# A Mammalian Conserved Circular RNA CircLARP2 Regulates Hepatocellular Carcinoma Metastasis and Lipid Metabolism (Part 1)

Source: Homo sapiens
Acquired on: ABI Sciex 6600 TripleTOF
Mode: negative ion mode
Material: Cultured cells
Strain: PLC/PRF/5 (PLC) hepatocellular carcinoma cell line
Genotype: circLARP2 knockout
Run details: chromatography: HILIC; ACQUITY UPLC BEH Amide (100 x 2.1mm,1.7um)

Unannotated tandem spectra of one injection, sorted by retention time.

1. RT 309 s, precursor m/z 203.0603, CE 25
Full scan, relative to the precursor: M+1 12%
(114.9378, 67) (118.9652, 83) (156.9992, 57) (158.9979, 42) (161.0130, 999) (203.0601, 229)

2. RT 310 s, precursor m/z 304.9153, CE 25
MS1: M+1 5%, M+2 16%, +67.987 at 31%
(146.9608, 163) (174.9559, 999) (304.9150, 36)

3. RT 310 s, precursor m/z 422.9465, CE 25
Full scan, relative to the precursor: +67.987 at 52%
(87.9467, 196) (107.0608, 214) (174.9559, 280) (218.9516, 221) (218.9814, 999) (374.6857, 215)

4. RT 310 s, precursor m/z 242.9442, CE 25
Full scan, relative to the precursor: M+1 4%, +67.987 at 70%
(146.9608, 263) (174.9559, 999)

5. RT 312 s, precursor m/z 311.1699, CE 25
(146.9609, 96) (174.9559, 999) (242.9440, 41) (282.8815, 24) (311.1699, 63)

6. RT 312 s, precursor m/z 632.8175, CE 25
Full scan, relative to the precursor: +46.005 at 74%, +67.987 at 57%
(174.9567, 999) (216.0624, 937) (296.2141, 677) (304.9163, 848) (309.3695, 635)

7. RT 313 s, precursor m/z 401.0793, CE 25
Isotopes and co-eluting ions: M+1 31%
(104.9625, 100) (112.9850, 999) (143.9979, 120) (174.9567, 125) (180.9729, 165) (248.9016, 144) (264.8749, 150) (264.9384, 150) (313.0990, 137) (331.1077, 539) (357.0885, 294)

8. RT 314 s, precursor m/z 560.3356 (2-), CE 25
(76.2855, 119) (79.1539, 140) (83.4519, 137) (102.6613, 110) (125.7689, 137) (131.4297, 147) (148.9230, 136) (174.9556, 186) (185.7842, 145) (198.0319, 146) (198.6574, 126) (213.7871, 500) (216.1902, 119) (278.9159, 218) (288.9371, 576) (294.8872, 216) (304.9141, 130) (334.9149, 128) (341.3954, 138) (424.8519, 168) (492.3470, 999) (902.7249, 156)

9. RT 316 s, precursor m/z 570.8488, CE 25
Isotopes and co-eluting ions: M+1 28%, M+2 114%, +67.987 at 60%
(102.9562, 105) (174.9555, 472) (206.1678, 98) (214.9162, 269) (227.1475, 88) (304.9145, 999) (414.1941, 92) (434.8739, 396) (448.2235, 92)

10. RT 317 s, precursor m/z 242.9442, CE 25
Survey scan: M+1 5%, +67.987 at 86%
(146.9608, 254) (174.9559, 999)

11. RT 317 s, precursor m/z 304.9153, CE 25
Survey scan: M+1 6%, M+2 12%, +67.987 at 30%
(146.9608, 164) (174.9559, 999) (304.9151, 33)

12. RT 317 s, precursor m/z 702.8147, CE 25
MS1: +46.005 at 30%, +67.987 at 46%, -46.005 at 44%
(112.9854, 999) (154.1700, 371) (174.9559, 405) (278.9144, 429) (294.8875, 506) (304.9163, 743) (481.1660, 312)

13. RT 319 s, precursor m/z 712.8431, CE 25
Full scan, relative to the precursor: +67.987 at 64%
(102.9563, 136) (112.9849, 133) (174.9557, 130) (212.9616, 97) (266.0044, 109) (288.9315, 107) (304.9157, 999) (372.9031, 156) (551.6439, 142)

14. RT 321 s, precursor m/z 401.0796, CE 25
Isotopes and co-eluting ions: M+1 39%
(82.9970, 106) (112.9847, 999) (174.9551, 176) (176.2074, 108) (196.8848, 146) (264.8745, 151) (264.9390, 139) (313.1001, 225) (331.1110, 553) (357.0910, 316)

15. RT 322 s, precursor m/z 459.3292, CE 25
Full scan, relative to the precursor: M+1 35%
(165.8479, 77) (174.9571, 132) (213.8386, 215) (254.9207, 123) (290.6838, 66) (301.9026, 135) (459.3293, 999)

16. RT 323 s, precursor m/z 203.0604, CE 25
(114.9380, 90) (118.9657, 97) (146.9598, 25) (156.9988, 53) (158.9970, 34) (161.0130, 999) (184.9490, 23) (201.0444, 39) (203.0599, 201)

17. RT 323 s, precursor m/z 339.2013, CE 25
(80.8807, 57) (110.8712, 60) (154.8253, 55) (202.9023, 65) (215.8255, 134) (270.8894, 75) (288.9048, 95) (339.2007, 999)

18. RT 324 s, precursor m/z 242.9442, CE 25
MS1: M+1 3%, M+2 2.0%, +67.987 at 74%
(146.9608, 281) (174.9559, 999)

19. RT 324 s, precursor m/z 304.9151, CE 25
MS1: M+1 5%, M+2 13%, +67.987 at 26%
(146.9608, 172) (174.9559, 999) (304.9155, 36)

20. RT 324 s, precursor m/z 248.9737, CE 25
(112.9849, 999) (136.9095, 21) (180.9122, 141) (180.9239, 70) (180.9732, 28) (213.9127, 24) (248.9739, 943)

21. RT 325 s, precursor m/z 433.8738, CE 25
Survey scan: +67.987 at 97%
(105.2507, 290) (118.6269, 249) (174.9556, 999) (207.9156, 285) (214.2830, 979) (300.5787, 280)

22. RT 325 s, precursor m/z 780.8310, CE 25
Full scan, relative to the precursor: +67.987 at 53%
(112.9852, 219) (162.0654, 144) (217.9861, 140) (273.0812, 151) (304.9152, 999) (373.7440, 145) (440.8305, 158) (440.8976, 174)

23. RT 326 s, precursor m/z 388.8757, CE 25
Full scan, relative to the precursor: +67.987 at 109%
(80.0439, 80) (117.1120, 72) (118.9755, 77) (174.9559, 999) (219.9160, 79) (252.9114, 128) (276.8976, 151) (313.0222, 86) (320.8832, 86) (371.7752, 75)

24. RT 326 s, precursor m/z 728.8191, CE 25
(112.9846, 999) (162.1117, 381) (304.9160, 876) (320.8944, 493) (388.8907, 568) (459.8546, 412)

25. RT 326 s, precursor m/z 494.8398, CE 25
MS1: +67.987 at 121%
(112.9852, 528) (174.9564, 799) (187.2345, 557) (216.0616, 999) (242.7744, 632)

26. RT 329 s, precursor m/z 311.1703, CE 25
(146.9608, 83) (174.9559, 999) (242.9439, 32) (282.8803, 27) (311.1700, 68)

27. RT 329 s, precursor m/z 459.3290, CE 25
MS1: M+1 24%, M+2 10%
(174.9553, 43) (213.7703, 48) (223.0895, 28) (254.9206, 39) (459.3289, 999)

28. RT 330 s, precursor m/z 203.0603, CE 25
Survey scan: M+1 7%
(114.9377, 72) (118.9659, 103) (146.9612, 24) (156.9988, 42) (158.9973, 45) (160.8924, 21) (161.0129, 999) (184.9499, 22) (203.0605, 249)

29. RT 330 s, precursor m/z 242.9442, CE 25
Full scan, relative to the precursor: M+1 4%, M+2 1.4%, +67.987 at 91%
(146.9607, 252) (174.9559, 999)

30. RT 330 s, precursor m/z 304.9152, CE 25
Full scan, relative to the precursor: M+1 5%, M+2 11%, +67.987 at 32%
(146.9607, 164) (174.9559, 999) (304.9159, 28)
